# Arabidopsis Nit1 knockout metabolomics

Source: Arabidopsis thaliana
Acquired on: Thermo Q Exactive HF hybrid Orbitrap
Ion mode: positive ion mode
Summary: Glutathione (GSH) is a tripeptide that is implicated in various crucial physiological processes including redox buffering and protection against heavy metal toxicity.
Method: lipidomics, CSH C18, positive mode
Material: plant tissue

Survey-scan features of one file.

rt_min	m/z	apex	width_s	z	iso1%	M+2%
2.32	387.2799	1.0e6	2	1	25	-
2.32	678.4350	7.0e5	2	1	43	-
2.32	530.3483	6.6e5	2	1	31	-
2.32	676.4559	6.6e5	5	1	35	-
2.32	485.2903	6.1e5	3	1	31	-
2.32	788.5080	4.6e5	3	1	42	-
2.32	420.3323	1.5e6	2	1	24	-
2.36	141.0006	3.2e6	51	1	7	-
2.37	312.3629	1.2e6	3	1	23	-
2.39	563.2662	7.0e5	4	1	30	-
2.39	599.4104	1.7e6	4	-	-	-
2.39	424.2639	1.4e6	3	1	41	-
2.39	799.4615	1.2e6	2	1	57	-
2.39	360.3475	1.0e6	3	1	24	-
2.39	681.3674	4.8e5	3	1	48	31
2.39	618.4243	4.3e5	7	1	31	-
2.39	639.3777	4.2e5	3	1	41	-
2.39	150.3534	4.1e5	3	-	-	-
2.39	691.3954	3.4e5	2	1	50	-
2.40	181.1225	3.4e6	3	1	13	-
2.40	283.2059	7.0e5	3	2	45	-
2.40	315.2898	5.5e5	3	1	13	-
2.40	923.6168	4.6e5	2	2	115	-
2.40	265.2527	4.4e5	3	-	-	-
2.40	354.3372	3.6e5	3	-	-	-
2.40	337.2718	3.5e5	3	-	-	-
2.41	772.4768	2.6e6	3	1	49	14
2.41	163.1330	1.3e6	3	-	-	-
2.41	794.4589	8.5e5	3	1	42	-
2.42	200.1234	4.0e5	3	-	-	-
2.42	146.0636	3.6e5	18	-	-	-
2.42	822.4904	4.1e6	2	1	50	13
2.42	801.4774	1.5e6	3	1	52	12
2.42	796.5213	3.2e5	4	1	50	-
2.44	163.1330	1.4e6	2	-	-	-
2.45	415.3000	2.5e6	3	1	28	4
2.45	433.3107	6.6e5	3	1	41	-
2.45	589.2454	9.7e5	3	1	41	5
2.45	131.1625	6.1e5	10	-	-	-
2.45	1064.0956	4.1e5	9	-	-	-
2.46	660.4246	8.6e5	6	1	38	-
2.46	313.2740	6.1e5	3	1	22	-
2.46	330.3007	5.0e5	2	1	23	-
2.46	358.3321	3.9e5	2	1	35	-
2.46	353.2668	3.9e5	4	1	20	-
2.47	284.3315	6.2e5	3	1	20	-
2.48	301.1413	2.4e6	10	-	-	-
2.48	430.3897	1.7e6	3	1	27	-
2.48	1064.3459	3.3e5	15	-	-	-
2.49	680.4874	2.3e6	3	1	38	8
2.49	794.5060	7.8e5	3	1	43	-
2.50	799.4616	1.7e6	3	1	49	-
2.50	403.3001	4.3e5	2	-	-	-
2.50	220.9347	4.0e5	9	-	-	-
2.50	282.2795	3.6e5	3	1	20	-
2.51	682.3645	2.8e6	2	1	45	11
2.51	637.3062	1.8e6	2	1	37	8
2.51	399.3949	8.7e5	3	1	33	-
2.51	376.3190	7.6e5	3	1	35	-
2.51	659.2882	6.0e5	2	1	40	-
2.51	724.4109	5.9e5	2	1	47	-
2.51	336.3263	5.1e5	3	1	26	-
2.51	802.4252	3.8e5	3	1	49	-
2.52	354.3371	2.0e6	3	1	25	-
2.52	780.4434	9.1e5	3	1	46	11
2.54	565.4048	1.5e6	4	1	44	11
2.54	848.5062	1.2e6	3	1	45	13
2.54	743.4351	4.2e5	6	1	54	-
2.55	234.2219	7.1e5	3	1	15	-
2.55	817.4726	6.5e5	3	1	42	13
2.55	646.4843	4.1e5	5	1	38	-
2.55	270.2795	6.3e5	3	-	-	-
2.57	163.1330	1.5e6	12	-	-	-
2.57	415.2372	6.9e5	5	1	25	-
2.57	421.2544	6.8e5	5	1	28	-
2.57	483.2250	5.8e5	5	-	-	-
2.57	676.4558	4.5e5	4	1	35	-
2.58	1063.8447	3.3e5	10	-	-	-
2.58	140.0682	3.3e5	2	-	-	-
2.59	313.2739	3.0e6	3	1	18	2
2.59	683.5444	2.8e6	3	1	43	11
2.59	745.5151	1.1e6	3	1	58	12
2.59	735.4867	6.2e5	3	1	42	41
2.59	369.2407	5.5e5	3	1	22	-
2.59	239.2370	4.6e5	4	-	-	-
2.59	515.3972	3.7e5	2	-	-	-
2.59	802.5234	3.6e5	3	1	42	-
2.59	591.2611	7.1e5	3	1	35	-
2.59	706.5030	4.7e5	3	1	49	-
2.59	337.2930	3.7e5	3	-	-	-
2.60	660.4222	3.1e6	3	1	34	9
2.60	593.2767	3.1e6	3	1	37	9
2.60	615.2586	3.6e5	2	-	-	-
2.61	682.4042	8.3e5	4	1	38	-
2.62	679.4193	3.0e6	2	1	41	11
2.62	674.4641	2.6e6	2	1	46	10
2.62	794.5061	7.0e5	3	1	46	-
2.62	799.4616	2.1e6	3	1	51	-
2.62	285.2217	8.7e5	4	1	22	-
2.62	695.3927	3.3e5	3	-	-	-
2.63	150.3536	4.2e5	3	-	-	-
2.64	806.4591	2.3e6	3	1	49	12
2.64	828.4407	9.2e5	4	1	49	17
2.67	639.4042	4.8e5	10	-	-	-
2.68	783.4666	2.2e6	2	-	-	-
2.68	163.1330	1.4e6	4	-	-	-
2.68	778.5114	6.0e5	3	1	45	13
2.70	457.3293	2.8e6	3	1	27	5
2.70	417.3368	8.7e5	3	1	27	-
2.70	435.3473	7.2e5	3	1	28	-
2.70	480.4054	6.3e5	3	1	30	-
2.71	220.9346	4.5e5	8	-	-	-
2.71	131.1625	5.9e5	5	-	-	-
2.71	419.2773	4.2e5	3	1	27	-
2.71	226.9515	3.5e5	20	-	-	-
2.71	414.3218	3.4e5	3	1	26	-
2.74	520.2834	3.5e5	2	-	-	-
2.75	565.4048	9.7e5	5	1	49	-
2.75	790.5233	9.5e5	3	1	47	14
2.75	146.0635	3.5e5	2	-	-	-
2.75	623.4079	2.6e6	4	1	43	-
2.75	654.4350	1.3e6	3	1	39	10
2.75	181.1224	7.8e5	5	-	-	-
2.75	664.4557	5.7e5	3	1	43	-
2.75	676.4173	4.6e5	3	1	30	-
2.77	646.4843	1.0e6	4	1	47	10
2.77	308.2953	3.3e5	2	-	-	-
2.77	593.2768	3.3e5	2	1	36	-
2.78	379.2823	8.4e5	3	1	26	-
2.78	678.4717	7.9e5	5	1	45	13
2.79	214.0993	9.7e5	3	-	-	-
2.79	520.3694	4.0e5	3	1	37	-
2.79	615.4416	3.4e5	10	1	48	16
2.82	792.4411	1.1e6	2	1	41	-
2.82	783.4664	5.6e5	2	-	-	-
2.82	814.4228	5.0e5	2	1	36	-
2.82	581.3997	3.3e5	2	1	40	-
2.83	270.2431	3.1e6	3	1	17	-
2.83	770.4591	2.1e6	3	1	41	9
2.83	244.1911	1.2e6	2	1	12	-
2.83	473.4320	8.5e5	2	1	23	-
2.83	208.1700	8.1e5	2	-	-	-
2.83	430.3645	7.7e5	2	1	32	-
2.83	227.2120	6.6e5	3	-	-	-
2.83	209.1541	5.7e5	3	1	9	-
2.83	250.1781	5.1e5	3	-	-	-
2.83	193.1590	4.5e5	2	1	10	-
2.83	211.1698	3.8e5	3	-	-	-
2.83	424.2828	3.5e5	2	-	-	-
2.86	284.2952	3.3e5	3	-	-	-
2.87	567.4208	7.3e5	3	1	35	-
2.87	447.2700	3.5e5	3	-	-	-
2.88	776.5086	2.3e6	2	1	41	24
2.88	799.4614	1.9e6	2	1	48	-
2.88	783.4667	1.0e6	2	1	51	-
2.88	357.3004	5.8e5	4	1	30	-
2.88	554.1770	5.4e5	2	1	45	31
2.88	150.3536	5.1e5	2	-	-	-
2.88	565.4047	5.0e5	3	1	44	-
2.88	794.5042	3.9e5	2	1	59	-
2.88	441.2531	3.5e5	3	-	-	-
2.88	636.4244	2.4e6	4	1	39	8
2.88	374.3270	8.4e5	3	1	23	-
2.88	680.3885	3.7e5	4	1	37	-
2.89	658.4065	7.2e5	4	1	32	-
2.90	789.5410	4.4e5	4	1	44	-
2.90	367.2825	4.3e5	2	-	-	-
2.92	1071.6396	1.6e6	2	1	70	23
2.92	1066.6842	7.3e5	2	1	70	-
2.92	646.4843	4.1e5	3	1	39	-
2.93	324.2173	3.8e6	32	1	22	-
2.93	801.4784	2.5e6	2	1	50	17
2.93	780.5268	2.3e6	2	1	43	13
2.93	583.4373	2.2e6	2	1	43	7
2.93	760.4771	1.9e6	2	1	40	-
2.93	796.5205	1.6e6	2	1	46	11
2.93	745.4899	1.3e6	2	1	46	16
2.93	824.5057	6.2e5	2	1	38	-
2.93	829.5075	6.1e5	2	1	41	-
2.93	757.4676	5.9e5	3	1	40	-
2.93	774.4927	5.7e5	2	1	36	-
2.93	808.5581	5.0e5	2	1	45	-
2.93	824.5487	4.9e5	6	1	48	-
2.93	501.3559	4.6e5	2	-	-	-
2.93	188.0551	3.7e5	34	-	-	-
2.93	308.2076	3.6e5	82	-	-	-
2.95	471.3452	1.1e6	3	1	35	-
2.95	734.4612	9.2e5	2	1	43	-
2.95	518.3695	5.9e5	2	1	34	-
2.95	449.3633	4.1e5	3	-	-	-
2.95	326.3058	3.4e5	2	-	-	-
2.96	850.5215	2.3e6	3	1	49	14
2.96	283.2634	1.5e6	2	1	18	-
2.96	328.3212	3.6e5	3	-	-	-
2.96	207.1312	3.6e5	3	-	-	-
2.97	794.5347	1.5e6	6	1	54	-
2.97	150.3536	6.6e5	3	-	-	-
2.97	181.1225	6.0e5	3	-	-	-
2.97	150.3574	4.0e5	3	-	-	-
2.97	491.3521	3.7e5	3	-	-	-
